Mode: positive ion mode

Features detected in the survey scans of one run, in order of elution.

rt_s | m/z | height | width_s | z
1030 | 564.561 | 5.9e1 | 6 | -
1030 | 650.662 | 4.9e1 | 4 | -
1030 | 678.691 | 4.2e1 | 7 | -
1030 | 273.177 | 3.8e1 | 3 | -
1030 | 713.247 | 3.8e1 | 5 | 1
1030 | 560.516 | 3.7e1 | 18 | -
1030 | 549.515 | 3.1e1 | 6 | -
1030 | 642.587 | 2.8e1 | 7 | -
1030 | 735.772 | 1.6e1 | 3 | -
1030 | 702.534 | 1.2e1 | 3 | -
1030 | 567.452 | 1.0e1 | 2 | -
1031 | 588.551 | 4.3e1 | 8 | -
1031 | 602.558 | 4.3e1 | 8 | -
1031 | 217.107 | 2.6e1 | 4 | -
1031 | 487.380 | 2.5e1 | 8 | -
1031 | 680.702 | 2.4e1 | 5 | -
1031 | 700.679 | 2.3e1 | 5 | -
1031 | 668.618 | 1.9e1 | 5 | -
1031 | 604.579 | 5.7e1 | 14 | -
1031 | 562.531 | 4.1e1 | 7 | -
1031 | 690.169 | 2.1e1 | 4 | -
1031 | 744.741 | 1.7e1 | 5 | -
1031 | 720.753 | 1.5e1 | 4 | -
1031 | 717.700 | 1.4e1 | 7 | -
1032 | 518.463 | 2.1e1 | 6 | -
1032 | 528.557 | 1.9e1 | 8 | -
1032 | 543.447 | 1.6e1 | 6 | -
1032 | 738.708 | 1.1e1 | 3 | -
1033 | 566.566 | 6.2e1 | 15 | -
1033 | 574.539 | 4.6e1 | 5 | -
1033 | 339.356 | 4.4e1 | 6 | -
1033 | 674.651 | 3.8e1 | 10 | -
1033 | 534.510 | 3.6e1 | 14 | -
1033 | 533.484 | 3.4e1 | 5 | -
1033 | 670.628 | 2.8e1 | 6 | -
1033 | 601.537 | 2.8e1 | 4 | -
1033 | 692.723 | 2.7e1 | 3 | -
1033 | 684.645 | 2.4e1 | 11 | -
1033 | 716.711 | 2.2e1 | 5 | -
1033 | 158.972 | 1.9e1 | 4 | -
1033 | 273.173 | 3.6e1 | 3 | -
1033 | 419.326 | 3.3e1 | 3 | -
1033 | 547.508 | 3.1e1 | 5 | -
1033 | 591.576 | 2.9e1 | 3 | -
1033 | 487.374 | 2.7e1 | 5 | -
1033 | 507.468 | 2.0e1 | 5 | -
1033 | 490.435 | 1.7e1 | 6 | -
1033 | 713.687 | 1.1e1 | 5 | -
1034 | 578.569 | 6.2e1 | 23 | -
1034 | 552.553 | 5.6e1 | 22 | -
1034 | 666.672 | 3.6e1 | 7 | -
1034 | 441.315 | 2.6e1 | 5 | -
1034 | 715.221 | 2.0e1 | 4 | -
1034 | 149.935 | 1.0e1 | 10 | -
1034 | 182.194 | 4.7e1 | 5 | -
1034 | 616.579 | 4.2e1 | 6 | -
1034 | 658.648 | 3.1e1 | 4 | -
1034 | 441.304 | 2.9e1 | 8 | -
1034 | 728.693 | 1.9e1 | 10 | -
1035 | 618.593 | 6.1e1 | 28 | -
1035 | 538.531 | 5.6e1 | 13 | -
1035 | 582.599 | 5.3e1 | 7 | -
1035 | 632.614 | 4.9e1 | 4 | -
1035 | 545.486 | 2.2e1 | 5 | -
1035 | 217.110 | 2.1e1 | 6 | -
1035 | 484.499 | 2.1e1 | 6 | -
1035 | 408.374 | 1.3e1 | 4 | -
1035 | 745.744 | 1.1e1 | 6 | -
1035 | 650.651 | 5.9e1 | 8 | -
1035 | 660.647 | 5.0e1 | 10 | -
1035 | 546.502 | 2.9e1 | 5 | -
1035 | 701.674 | 2.5e1 | 9 | -
1035 | 629.584 | 2.0e1 | 8 | -
1035 | 171.147 | 1.5e1 | 5 | -
1036 | 510.511 | 3.5e1 | 6 | -
1036 | 226.959 | 3.3e1 | 8 | -
1036 | 526.538 | 3.3e1 | 9 | -
1036 | 570.591 | 3.1e1 | 4 | -
1036 | 653.673 | 3.1e1 | 13 | -
1036 | 535.506 | 2.9e1 | 4 | -
1036 | 702.686 | 2.9e1 | 14 | -
1036 | 419.331 | 2.8e1 | 3 | -
1036 | 589.547 | 2.8e1 | 3 | -
1036 | 573.519 | 2.5e1 | 5 | -
1036 | 512.515 | 2.4e1 | 6 | -
1036 | 506.478 | 1.9e1 | 2 | -
1036 | 527.531 | 1.5e1 | 4 | -
1036 | 590.567 | 5.4e1 | 15 | -
1036 | 534.506 | 4.4e1 | 4 | -
1036 | 571.487 | 2.6e1 | 8 | -
1036 | 716.704 | 2.3e1 | 3 | -
1036 | 129.992 | 1.7e1 | 5 | -
1036 | 465.416 | 1.4e1 | 5 | -
1036 | 537.408 | 1.4e1 | 6 | -
1036 | 124.090 | 1.2e1 | 5 | -
1037 | 676.677 | 5.0e1 | 13 | -
1037 | 568.586 | 5.0e1 | 3 | -
1037 | 536.517 | 3.8e1 | 9 | -
1037 | 510.502 | 3.4e1 | 4 | -
1037 | 521.488 | 2.7e1 | 6 | -
1037 | 631.600 | 2.6e1 | 3 | -
1037 | 685.642 | 2.1e1 | 4 | -
1037 | 507.461 | 1.8e1 | 5 | -
1037 | 420.339 | 1.5e1 | 9 | -
1037 | 661.576 | 1.3e1 | 5 | -
1037 | 724.672 | 1.3e1 | 5 | -
1037 | 564.554 | 5.7e1 | 6 | -
1037 | 658.633 | 3.8e1 | 5 | -
1037 | 623.637 | 3.7e1 | 3 | -
1037 | 588.561 | 3.6e1 | 4 | -
1037 | 574.531 | 3.3e1 | 3 | -
1037 | 732.716 | 2.6e1 | 4 | -
1037 | 479.434 | 1.8e1 | 5 | -
1038 | 602.574 | 3.8e1 | 7 | -
1038 | 638.671 | 3.8e1 | 2 | -
1038 | 688.674 | 3.4e1 | 4 | -
1038 | 686.664 | 3.4e1 | 13 | -
1038 | 102.093 | 2.3e1 | 4 | -
1038 | 720.713 | 1.9e1 | 5 | -
1038 | 711.644 | 1.1e1 | 6 | -
1038 | 469.445 | 1.0e1 | 5 | -
1038 | 607.602 | 3.7e1 | 17 | -
1038 | 605.585 | 3.5e1 | 6 | -
1038 | 575.547 | 2.8e1 | 5 | -
1038 | 684.632 | 2.4e1 | 4 | -
1038 | 519.468 | 2.4e1 | 13 | -
1038 | 229.148 | 1.5e1 | 5 | -
1038 | 483.385 | 9.1e0 | 4 | -
1039 | 554.569 | 5.6e1 | 7 | -
1039 | 550.539 | 5.1e1 | 10 | -
1039 | 609.622 | 4.3e1 | 18 | -
1039 | 542.593 | 1.3e1 | 5 | -
1039 | 579.564 | 3.0e1 | 11 | -
1039 | 215.126 | 2.2e1 | 4 | -
1039 | 505.457 | 2.1e1 | 5 | -
1039 | 695.664 | 1.5e1 | 3 | -
1039 | 171.153 | 1.3e1 | 3 | -
1040 | 632.605 | 5.8e1 | 7 | -
1040 | 604.587 | 5.6e1 | 4 | -
1040 | 524.517 | 3.6e1 | 4 | -
1040 | 545.479 | 2.3e1 | 4 | -
1040 | 105.956 | 1.3e1 | 6 | -
1040 | 622.630 | 6.2e1 | 7 | -
1040 | 632.614 | 5.7e1 | 14 | -
1040 | 568.577 | 5.2e1 | 7 | -
1040 | 536.522 | 4.5e1 | 4 | -
1040 | 535.504 | 3.2e1 | 7 | -
1040 | 508.486 | 3.0e1 | 6 | -
1040 | 339.354 | 2.6e1 | 4 | -
1040 | 103.957 | 2.3e1 | 9 | -
1040 | 504.444 | 1.4e1 | 3 | -
1041 | 618.603 | 5.6e1 | 6 | -
1041 | 588.544 | 4.7e1 | 6 | -
1041 | 226.955 | 3.2e1 | 4 | -
1041 | 642.601 | 3.0e1 | 9 | -
1041 | 602.568 | 3.9e1 | 3 | -
1041 | 649.631 | 3.5e1 | 6 | -
1041 | 706.712 | 3.0e1 | 4 | -
1041 | 577.548 | 2.9e1 | 5 | -
1041 | 639.662 | 2.0e1 | 5 | -
1041 | 671.635 | 1.7e1 | 4 | -
1042 | 538.544 | 5.9e1 | 7 | -
1042 | 652.680 | 3.6e1 | 8 | -
1042 | 265.971 | 2.7e1 | 13 | -
1042 | 217.113 | 2.4e1 | 4 | -
1042 | 393.303 | 1.4e1 | 3 | -
1042 | 648.656 | 5.3e1 | 5 | -
1042 | 526.537 | 3.3e1 | 11 | -
1042 | 700.674 | 3.0e1 | 4 | -
1042 | 572.514 | 2.8e1 | 6 | -
1042 | 112.090 | 2.3e1 | 10 | -
1042 | 584.508 | 1.6e1 | 5 | -
1042 | 421.339 | 1.4e1 | 5 | -
1042 | 490.435 | 1.0e1 | 6 | -
1043 | 650.663 | 6.2e1 | 5 | -
1043 | 622.623 | 6.1e1 | 3 | -
1043 | 690.695 | 2.9e1 | 5 | -
1043 | 466.433 | 1.7e1 | 5 | -
1043 | 450.412 | 1.5e1 | 4 | -
1043 | 663.470 | 1.5e1 | 3 | -
1043 | 149.933 | 1.2e1 | 5 | -
1043 | 623.618 | 4.1e1 | 4 | -
1043 | 565.554 | 3.5e1 | 7 | -
1043 | 617.577 | 3.3e1 | 6 | -
1043 | 528.549 | 1.8e1 | 4 | -
1043 | 732.737 | 1.5e1 | 5 | -
1044 | 604.580 | 5.4e1 | 9 | -
1044 | 492.445 | 1.9e1 | 7 | -
1044 | 515.433 | 1.2e1 | 4 | -
1044 | 190.906 | 9.1e0 | 4 | -
1044 | 359.240 | 9.1e0 | 6 | -
1044 | 550.530 | 5.2e1 | 8 | -
1044 | 548.514 | 4.2e1 | 8 | -
1044 | 574.533 | 3.6e1 | 4 | -
1044 | 545.468 | 3.0e1 | 5 | -
1044 | 642.589 | 3.0e1 | 4 | -
1044 | 215.135 | 1.8e1 | 4 | -
1045 | 562.536 | 4.7e1 | 9 | -
1045 | 647.632 | 2.7e1 | 4 | -
1045 | 570.597 | 2.6e1 | 6 | -
1045 | 619.605 | 2.6e1 | 5 | -
1045 | 136.027 | 2.6e1 | 7 | -
1045 | 596.609 | 5.5e1 | 4 | -
1045 | 577.538 | 3.5e1 | 4 | -
1045 | 605.580 | 3.5e1 | 11 | -
1045 | 621.616 | 3.3e1 | 4 | -
1045 | 523.496 | 3.3e1 | 6 | -
1045 | 496.480 | 2.9e1 | 5 | -
1045 | 730.716 | 1.7e1 | 5 | -
1045 | 514.537 | 1.5e1 | 4 | -
1045 | 667.711 | 1.3e1 | 7 | -
1045 | 461.388 | 1.1e1 | 6 | -
1046 | 579.568 | 4.1e1 | 7 | -
1046 | 658.621 | 3.4e1 | 4 | -
1046 | 549.516 | 3.4e1 | 9 | -
1046 | 512.530 | 2.9e1 | 7 | -
1046 | 523.508 | 2.8e1 | 9 | -
1046 | 539.524 | 2.5e1 | 4 | -
1046 | 613.545 | 2.1e1 | 4 | -
1046 | 744.712 | 1.6e1 | 5 | -
1046 | 687.680 | 1.4e1 | 5 | -
1046 | 616.581 | 4.5e1 | 12 | -
1046 | 674.645 | 3.8e1 | 6 | -
1046 | 273.175 | 3.7e1 | 4 | -
1046 | 553.556 | 2.5e1 | 3 | -
1046 | 413.280 | 2.3e1 | 5 | -
1046 | 102.090 | 1.7e1 | 3 | -
1046 | 499.507 | 1.3e1 | 8 | -
1046 | 488.425 | 1.0e1 | 4 | -
1047 | 524.523 | 4.1e1 | 11 | -
1047 | 609.614 | 3.3e1 | 4 | -
1047 | 670.627 | 3.1e1 | 9 | -
1047 | 226.963 | 3.1e1 | 3 | -
1047 | 631.602 | 3.0e1 | 11 | -
1047 | 666.693 | 2.7e1 | 4 | -
1047 | 691.705 | 2.7e1 | 3 | -
1047 | 124.089 | 1.3e1 | 7 | -
1047 | 537.519 | 3.3e1 | 4 | -
1047 | 603.561 | 3.1e1 | 4 | -
1047 | 663.666 | 2.9e1 | 7 | -
1047 | 687.642 | 2.6e1 | 4 | -
1047 | 419.327 | 1.3e1 | 4 | -
1048 | 507.466 | 2.2e1 | 8 | -
1048 | 695.706 | 1.4e1 | 5 | -
1048 | 501.416 | 1.2e1 | 3 | -
1048 | 676.665 | 3.9e1 | 6 | -
1048 | 498.503 | 2.4e1 | 9 | -
1048 | 475.414 | 1.1e1 | 3 | -
1048 | 453.408 | 1.0e1 | 4 | -
1049 | 550.538 | 5.2e1 | 7 | -
1049 | 658.627 | 5.1e1 | 4 | -
1049 | 638.655 | 4.7e1 | 5 | -
1049 | 536.526 | 3.9e1 | 7 | -
1049 | 635.625 | 3.8e1 | 3 | -
1049 | 560.523 | 3.0e1 | 6 | -
1049 | 533.487 | 2.9e1 | 8 | -
1049 | 515.440 | 1.6e1 | 3 | -
1049 | 510.513 | 3.0e1 | 5 | -
1049 | 585.509 | 2.8e1 | 12 | -
1049 | 614.564 | 2.8e1 | 5 | -
1049 | 686.659 | 2.5e1 | 3 | -
1049 | 250.180 | 1.1e1 | 5 | -
1050 | 622.625 | 6.1e1 | 6 | -
1050 | 538.541 | 4.9e1 | 12 | -
1050 | 602.566 | 4.1e1 | 10 | -
1050 | 647.622 | 3.5e1 | 8 | -
1050 | 611.621 | 3.1e1 | 4 | -
1050 | 521.492 | 2.5e1 | 3 | -
1050 | 215.131 | 2.0e1 | 3 | -
1050 | 495.462 | 1.7e1 | 6 | -
1050 | 480.462 | 1.3e1 | 5 | -
1050 | 331.214 | 9.5e0 | 6 | -
1050 | 664.681 | 4.8e1 | 11 | -
1050 | 595.604 | 3.9e1 | 7 | -
1050 | 609.604 | 3.7e1 | 5 | -
1051 | 522.495 | 3.1e1 | 4 | -
1051 | 479.434 | 1.2e1 | 4 | -
1051 | 566.576 | 5.3e1 | 3 | -
1051 | 610.639 | 4.9e1 | 3 | 1
1051 | 593.596 | 2.5e1 | 4 | -
1051 | 517.455 | 2.4e1 | 5 | -
1051 | 492.463 | 1.9e1 | 6 | -
1052 | 552.547 | 4.9e1 | 6 | -
1052 | 637.648 | 3.2e1 | 4 | -
1052 | 525.519 | 2.2e1 | 5 | -
1052 | 516.449 | 1.2e1 | 4 | -
1052 | 548.525 | 4.4e1 | 28 | -
1052 | 616.592 | 3.5e1 | 6 | -
1052 | 640.575 | 2.5e1 | 6 | -
1052 | 598.521 | 2.0e1 | 4 | -
1052 | 639.671 | 1.8e1 | 4 | -
1053 | 536.515 | 4.2e1 | 4 | -
1053 | 588.553 | 3.8e1 | 6 | -
1053 | 688.684 | 3.5e1 | 3 | -
1053 | 273.175 | 3.4e1 | 5 | -
1053 | 546.506 | 2.5e1 | 6 | -
1053 | 726.666 | 1.5e1 | 4 | -
1053 | 727.705 | 1.4e1 | 6 | -
1053 | 604.585 | 5.7e1 | 5 | -
1053 | 662.654 | 5.3e1 | 11 | -
1053 | 648.643 | 5.3e1 | 4 | -
1053 | 676.674 | 4.2e1 | 4 | -
1053 | 672.652 | 2.8e1 | 5 | -
1053 | 555.578 | 2.0e1 | 5 | -
1053 | 112.085 | 1.9e1 | 5 | -
1053 | 544.486 | 1.6e1 | 5 | -
1053 | 149.936 | 1.0e1 | 4 | -
1054 | 522.506 | 3.2e1 | 4 | -
1054 | 534.506 | 3.1e1 | 5 | -
1054 | 539.541 | 2.8e1 | 7 | -
1054 | 584.606 | 2.7e1 | 3 | -
1054 | 518.484 | 1.7e1 | 5 | -
1054 | 729.704 | 1.6e1 | 6 | -
1054 | 451.397 | 9.1e0 | 5 | -
1054 | 473.385 | 1.0e1 | 4 | -
1055 | 100.114 | 4.2e1 | 4 | -
1055 | 674.652 | 3.7e1 | 6 | -
1055 | 506.461 | 2.2e1 | 5 | -
1055 | 112.094 | 1.8e1 | 4 | -
1055 | 732.736 | 1.5e1 | 6 | -
1055 | 490.437 | 1.2e1 | 8 | -
1055 | 365.889 | 1.0e1 | 6 | -
1055 | 580.590 | 5.0e1 | 4 | -
1055 | 674.639 | 4.2e1 | 6 | -
1055 | 678.692 | 3.4e1 | 3 | -
1055 | 663.642 | 2.8e1 | 5 | -
1055 | 542.576 | 2.1e1 | 5 | -
1055 | 601.558 | 2.0e1 | 4 | -
1055 | 666.825 | 1.9e1 | 3 | -
1055 | 611.512 | 1.4e1 | 7 | -
1056 | 632.617 | 5.2e1 | 5 | -
1056 | 781.192 | 3.1e1 | 3 | -
1056 | 659.612 | 2.6e1 | 4 | -
1056 | 688.667 | 2.3e1 | 3 | -
1056 | 496.487 | 2.2e1 | 4 | -
1056 | 170.101 | 1.6e1 | 9 | -
1056 | 624.634 | 4.8e1 | 4 | -
1056 | 656.598 | 2.8e1 | 6 | -
1056 | 670.639 | 2.7e1 | 6 | -
1056 | 718.729 | 2.5e1 | 5 | -
1056 | 571.495 | 2.4e1 | 7 | -
1056 | 136.028 | 2.4e1 | 9 | -
1056 | 443.355 | 1.7e1 | 4 | -
1056 | 124.090 | 1.5e1 | 11 | -
1056 | 304.966 | 1.4e1 | 4 | -
1056 | 441.321 | 1.3e1 | 5 | -
1056 | 782.745 | 1.1e1 | 4 | -
1056 | 461.379 | 1.0e1 | 5 | -
1056 | 243.948 | 9.8e0 | 5 | -
1057 | 602.560 | 4.3e1 | 8 | -
1057 | 430.922 | 6.1e1 | 10 | -
1057 | 552.549 | 4.9e1 | 5 | -
1057 | 563.526 | 3.4e1 | 4 | -
1057 | 129.991 | 3.1e1 | 16 | -
1057 | 583.598 | 3.0e1 | 4 | -
1057 | 586.524 | 2.5e1 | 5 | -
1057 | 558.502 | 2.2e1 | 4 | -
1058 | 690.679 | 4.0e1 | 12 | -
1058 | 549.508 | 3.6e1 | 8 | -
1058 | 635.626 | 3.5e1 | 8 | -
1058 | 534.499 | 3.2e1 | 7 | -
1058 | 569.571 | 2.5e1 | 5 | -
1058 | 742.752 | 1.5e1 | 5 | -
1058 | 462.854 | 1.4e1 | 7 | -
1058 | 588.547 | 4.3e1 | 13 | -
1058 | 362.932 | 3.9e1 | 10 | -
1058 | 551.534 | 3.1e1 | 8 | -
1058 | 535.496 | 3.0e1 | 5 | -
1058 | 589.545 | 2.9e1 | 4 | -
1058 | 129.988 | 2.8e1 | 7 | -
1058 | 498.915 | 2.7e1 | 9 | -
1058 | 679.693 | 2.3e1 | 4 | -
1058 | 530.465 | 1.7e1 | 7 | -
1059 | 702.687 | 3.2e1 | 11 | -
1059 | 579.554 | 2.9e1 | 4 | -
1059 | 553.559 | 2.9e1 | 5 | -
1059 | 555.563 | 2.0e1 | 5 | -
1059 | 102.097 | 1.0e1 | 4 | -
1059 | 610.620 | 6.2e1 | 3 | -
1059 | 580.578 | 6.1e1 | 6 | -
1059 | 338.344 | 5.8e1 | 7 | -
1059 | 568.581 | 5.4e1 | 13 | -
1059 | 616.584 | 4.5e1 | 4 | 1
1059 | 553.547 | 3.5e1 | 3 | -
1059 | 528.547 | 2.3e1 | 4 | -
1059 | 702.864 | 2.2e1 | 6 | -
1059 | 543.461 | 1.9e1 | 4 | -
1060 | 564.554 | 5.9e1 | 23 | -
1060 | 604.575 | 5.6e1 | 4 | -
1060 | 605.587 | 4.5e1 | 5 | -
1060 | 602.574 | 4.3e1 | 6 | -
1060 | 630.600 | 4.1e1 | 5 | -
1060 | 611.640 | 3.2e1 | 5 | -
1060 | 573.509 | 3.1e1 | 8 | -
1060 | 663.665 | 3.0e1 | 3 | -
1060 | 696.651 | 1.7e1 | 4 | -
1060 | 566.562 | 6.0e1 | 6 | 1
1060 | 576.550 | 6.0e1 | 7 | -
1060 | 609.612 | 4.1e1 | 9 | -
1060 | 547.506 | 3.8e1 | 5 | -
